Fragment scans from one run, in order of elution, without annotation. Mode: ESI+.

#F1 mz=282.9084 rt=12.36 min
81.0671; 19%
153.1267; 14%
208.8836; 24%
213.8847; 19%
231.9013; 25%
236.0634; 13%
236.8817; 15%
249.9049; 51%
259.8922; 100%
260.8942; 19%

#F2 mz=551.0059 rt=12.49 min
95.0097; 41%
133.9702; 63%
471.9835; 38%
480.9917; 44%
526.9885; 26%
528.0001; 40%
528.5018; 35%
528.9905; 29%
536.9948; 100%
537.9944; 59%

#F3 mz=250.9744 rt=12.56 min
114.9824; 9%
115.9614; 100%
121.1007; 9%
133.9710; 57%
151.9814; 11%
206.0233; 11%
206.8826; 11%
229.9612; 16%
245.9674; 31%
247.9603; 23%

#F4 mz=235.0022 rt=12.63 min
99.9856; 91%
117.9958; 27%
124.8996; 12%
136.0061; 21%
162.0076; 13%
172.9733; 18%
206.9817; 15%
211.0367; 18%
228.9601; 14%
229.9920; 100%

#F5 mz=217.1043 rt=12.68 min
87.0415; 9%
100.9434; 12%
113.9670; 13%
135.0130; 9%
151.9415; 16%
165.9954; 12%
167.9814; 12%
206.9887; 10%
208.0060; 11%
217.1043; 100%

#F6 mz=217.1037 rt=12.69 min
83.0478; 10%
113.9614; 17%
131.0474; 11%
167.0531; 11%
172.9820; 11%
176.1134; 10%
196.0054; 11%
198.1835; 11%
206.0894; 15%
217.1031; 100%

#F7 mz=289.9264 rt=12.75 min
115.9585; 57%
131.9725; 25%
133.9695; 100%
190.8709; 17%
208.8813; 30%
217.9193; 18%
226.8937; 50%
228.1213; 22%
236.8766; 30%
282.8836; 50%

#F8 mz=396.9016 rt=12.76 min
182.8795; 20%
194.9079; 19%
198.8973; 24%
228.8916; 37%
254.8934; 21%
256.8809; 66%
303.1815; 24%
336.7969; 19%
350.8700; 100%
351.8646; 32%

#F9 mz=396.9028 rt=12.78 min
200.8923; 23%
226.8964; 26%
228.8898; 53%
254.8858; 27%
256.8835; 62%
274.8940; 24%
350.8725; 100%
351.8713; 34%
355.1867; 24%
394.2958; 39%

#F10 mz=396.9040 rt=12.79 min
180.8914; 11%
210.8786; 10%
228.8889; 23%
256.8832; 48%
303.8621; 11%
348.8732; 9%
350.8728; 100%
355.1912; 21%
369.8606; 11%
394.2955; 11%

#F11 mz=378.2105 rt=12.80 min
141.0012; 15%
146.9742; 13%
164.9996; 21%
315.3452; 14%
333.1731; 14%
335.1640; 41%
353.1730; 22%
355.1963; 100%
356.1964; 23%
357.1973; 16%

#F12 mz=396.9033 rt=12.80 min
182.8855; 9%
254.8781; 9%
256.8829; 25%
257.8803; 12%
282.8333; 6%
335.1638; 7%
348.8781; 14%
350.8714; 100%
366.0286; 7%
367.2017; 8%

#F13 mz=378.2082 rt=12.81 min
162.9763; 29%
209.0258; 28%
330.8727; 27%
332.8640; 29%
335.1631; 96%
336.1747; 45%
337.1791; 37%
353.1768; 29%
355.1906; 100%
356.1971; 89%

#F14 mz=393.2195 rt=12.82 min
114.9692; 51%
149.0217; 28%
150.0190; 26%
208.8815; 36%
227.2011; 35%
329.1817; 44%
347.1926; 100%
348.1908; 38%
348.8694; 36%
365.1998; 40%

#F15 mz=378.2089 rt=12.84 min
227.1959; 16%
309.1430; 17%
314.1404; 20%
314.8565; 18%
335.1705; 60%
337.1826; 26%
353.1795; 44%
355.1916; 100%
356.1936; 37%
375.2209; 24%

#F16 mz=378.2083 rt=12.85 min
326.8837; 16%
332.8317; 20%
332.8673; 25%
333.1551; 26%
333.1853; 16%
335.1707; 28%
337.1805; 31%
353.1856; 20%
355.1924; 100%
356.1924; 57%

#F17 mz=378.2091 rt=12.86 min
165.0344; 24%
181.0343; 13%
309.1345; 12%
330.8313; 14%
335.1623; 50%
337.1794; 30%
353.1778; 17%
353.1965; 17%
355.1943; 100%
356.1938; 46%

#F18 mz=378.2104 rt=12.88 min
152.9987; 20%
174.0353; 14%
227.2030; 27%
285.1195; 14%
314.1366; 29%
335.1649; 58%
336.1709; 15%
351.1775; 26%
355.1914; 100%
356.1964; 36%

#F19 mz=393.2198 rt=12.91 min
149.0231; 22%
303.1886; 22%
309.1523; 20%
327.1708; 24%
328.1658; 25%
329.1779; 100%
339.0809; 23%
347.1898; 65%
348.8867; 20%
365.1964; 45%

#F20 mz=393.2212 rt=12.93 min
165.0333; 10%
167.0542; 9%
254.8882; 9%
327.1612; 10%
329.1784; 44%
347.1907; 100%
348.1833; 11%
349.1859; 9%
365.1975; 28%
370.1969; 9%

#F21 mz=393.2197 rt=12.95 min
150.0247; 16%
189.0301; 12%
227.2020; 13%
283.0934; 14%
325.1583; 12%
327.1631; 21%
329.1776; 57%
347.1874; 100%
348.1934; 15%
365.1981; 40%

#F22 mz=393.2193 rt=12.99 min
116.9614; 19%
196.9900; 15%
329.1907; 15%
330.1798; 14%
347.1884; 100%
348.1865; 15%
348.3484; 17%
365.2031; 22%
366.2153; 13%
371.1888; 23%

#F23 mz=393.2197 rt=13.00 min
149.0234; 39%
210.0219; 24%
279.0666; 16%
291.8523; 17%
325.1409; 27%
327.1577; 34%
329.1729; 48%
337.2126; 30%
347.1865; 100%
365.1970; 25%

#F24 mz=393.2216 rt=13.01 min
149.0239; 36%
275.1517; 13%
310.8372; 14%
327.1605; 22%
329.1782; 51%
347.1895; 100%
348.1898; 17%
354.1832; 24%
365.1960; 54%
384.3878; 12%

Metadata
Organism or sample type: Homo sapiens
Acquired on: maXis
Preparation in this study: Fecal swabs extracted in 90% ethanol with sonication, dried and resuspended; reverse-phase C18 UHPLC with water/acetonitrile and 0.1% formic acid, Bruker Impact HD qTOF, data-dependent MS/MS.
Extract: 90% ethanol
Material: feces (swab extract)
Title: AMG 500 09202016
